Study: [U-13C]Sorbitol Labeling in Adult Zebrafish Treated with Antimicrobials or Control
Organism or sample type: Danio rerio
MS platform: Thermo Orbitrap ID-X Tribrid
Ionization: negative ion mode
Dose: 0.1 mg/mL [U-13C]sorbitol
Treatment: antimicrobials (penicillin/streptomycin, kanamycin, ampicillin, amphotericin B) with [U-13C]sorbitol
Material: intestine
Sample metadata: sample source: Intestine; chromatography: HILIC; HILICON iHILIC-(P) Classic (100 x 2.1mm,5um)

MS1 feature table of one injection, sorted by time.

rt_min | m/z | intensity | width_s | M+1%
11.48 | 134.866 | 4.2e3 | 21 | -
11.48 | 255.077 | 4.0e3 | 6 | -
11.49 | 83.025 | 1.5e4 | 22 | -
11.50 | 130.087 | 3.1e4 | 34 | -
11.50 | 103.040 | 2.7e4 | 31 | -
11.50 | 255.075 | 7.6e3 | 8 | -
11.51 | 120.038 | 1.7e4 | 2 | 8
11.52 | 118.993 | 7.4e3 | 25 | -
11.52 | 132.868 | 6.5e3 | 27 | -
11.54 | 558.064 | 1.6e4 | 10 | 22
11.56 | 88.041 | 9.6e3 | 4 | -
11.56 | 124.040 | 3.8e3 | 54 | -
11.57 | 129.019 | 1.0e4 | 8 | -
11.57 | 210.032 | 4.9e3 | 2 | -
11.58 | 125.900 | 4.4e4 | 8 | -
11.59 | 177.040 | 2.5e4 | 7 | 6
11.59 | 221.060 | 1.9e4 | 10 | -
11.59 | 322.045 | 1.7e4 | 9 | -
11.60 | 314.014 | 4.6e3 | 6 | -
11.61 | 443.047 | 4.8e3 | 5 | -
11.62 | 192.018 | 9.1e4 | 6 | 2
11.62 | 232.011 | 4.9e4 | 7 | 3
11.62 | 120.981 | 1.3e4 | 7 | -
11.62 | 421.064 | 1.0e4 | 6 | 7
11.62 | 121.031 | 5.3e3 | 9 | -
11.63 | 89.025 | 1.4e5 | 6 | 0
11.64 | 111.020 | 6.0e3 | 17 | -
11.64 | 157.124 | 4.1e3 | 5 | -
11.65 | 67.342 | 1.4e4 | 2 | -
11.65 | 212.032 | 4.0e3 | 7 | -
11.67 | 180.030 | 6.4e3 | 20 | -
11.67 | 87.009 | 4.0e3 | 4 | -
11.67 | 85.029 | 3.8e3 | 8 | -
11.68 | 141.020 | 1.5e4 | 10 | -
11.69 | 143.035 | 6.8e3 | 44 | -
11.70 | 628.056 | 3.7e4 | 9 | 19
11.70 | 67.343 | 3.1e4 | 7 | -
11.70 | 445.053 | 3.1e4 | 7 | 10
11.70 | 67.342 | 2.3e4 | 8 | -
11.70 | 293.176 | 1.3e4 | 46 | -
